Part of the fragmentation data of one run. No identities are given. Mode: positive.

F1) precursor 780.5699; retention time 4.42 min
- 184.074 (3)
- 383.328 (1)
- 579.487 (1)
- 579.519 (1)
- 597.507 (13)
- 619.457 (1)
- 719.171 (1)
- 721.500 (12)
- 756.554 (2)
- 762.536 (1)
- 762.557 (1)
- 763.497 (1)
- 778.078 (1)
- 780.568 (100)

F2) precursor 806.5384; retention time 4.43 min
- 184.073 (11)
- 613.486 (1)
- 623.516 (1)
- 737.468 (1)
- 747.510 (1)
- 788.529 (16)
- 796.552 (1)
- 806.538 (100)

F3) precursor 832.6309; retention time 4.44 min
- 184.073 (56)
- 369.357 (2)
- 756.552 (100)
- 773.546 (3)
- 774.560 (85)
- 782.567 (52)
- 800.580 (72)
- 814.542 (49)
- 814.594 (15)
- 815.533 (2)

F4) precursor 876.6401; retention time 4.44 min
- 184.073 (26)
- 185.076 (3)
- 693.515 (3)
- 718.510 (3)
- 756.552 (4)
- 757.556 (7)
- 774.547 (3)
- 775.565 (7)
- 796.539 (4)
- 800.570 (2)
- 800.592 (4)
- 814.529 (7)
- 817.531 (2)
- 818.588 (100)
- 840.528 (3)
- 845.518 (3)
- 858.565 (41)
- 873.739 (3)

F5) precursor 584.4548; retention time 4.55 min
- 133.064 (3)
- 177.091 (37)
- 177.114 (1)
- 371.195 (4)
- 371.214 (7)
- 383.331 (4)
- 384.340 (2)
- 420.341 (2)
- 441.310 (8)
- 549.415 (2)
- 567.384 (2)
- 567.426 (2)
- 567.465 (10)
- 582.593 (3)
- 584.455 (100)

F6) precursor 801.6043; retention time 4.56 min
- 184.073 (20)
- 185.076 (3)
- 783.574 (100)

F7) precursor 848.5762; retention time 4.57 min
- 184.072 (13)
- 665.509 (1)
- 785.514 (2)
- 789.496 (2)
- 795.570 (2)
- 830.569 (61)
- 840.006 (1)
- 845.833 (2)
- 848.576 (100)

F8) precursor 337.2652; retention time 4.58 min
- 56.977 (16)
- 130.931 (25)
- 149.024 (100)
- 149.126 (53)
- 209.136 (32)
- 214.951 (16)
- 279.093 (91)

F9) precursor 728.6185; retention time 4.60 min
- 113.133 (4)
- 149.023 (33)
- 167.034 (12)
- 261.148 (5)
- 279.160 (13)
- 391.284 (100)
- 728.625 (2)

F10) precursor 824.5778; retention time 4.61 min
- 184.074 (20)
- 806.569 (100)
- 824.579 (65)

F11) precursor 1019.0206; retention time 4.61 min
- 343.351 (4)
- 344.350 (100)
- 681.686 (91)
- 1019.017 (19)

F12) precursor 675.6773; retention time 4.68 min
- 303.306 (5)
- 321.318 (11)
- 337.252 (3)
- 338.340 (100)
- 370.354 (2)
- 370.370 (2)
- 615.185 (4)
- 616.162 (2)
- 616.186 (8)
- 658.467 (4)
- 675.670 (29)

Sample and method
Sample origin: Rattus norvegicus
Study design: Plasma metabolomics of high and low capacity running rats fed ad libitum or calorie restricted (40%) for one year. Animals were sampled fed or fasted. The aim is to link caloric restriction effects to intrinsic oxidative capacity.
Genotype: low capacity runner
Time: 52 weeks of diet
Method: reversed phase LC-QTOF
Feeding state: Fast
Material: plasma
Treatment: caloric restriction 40%
Dataset: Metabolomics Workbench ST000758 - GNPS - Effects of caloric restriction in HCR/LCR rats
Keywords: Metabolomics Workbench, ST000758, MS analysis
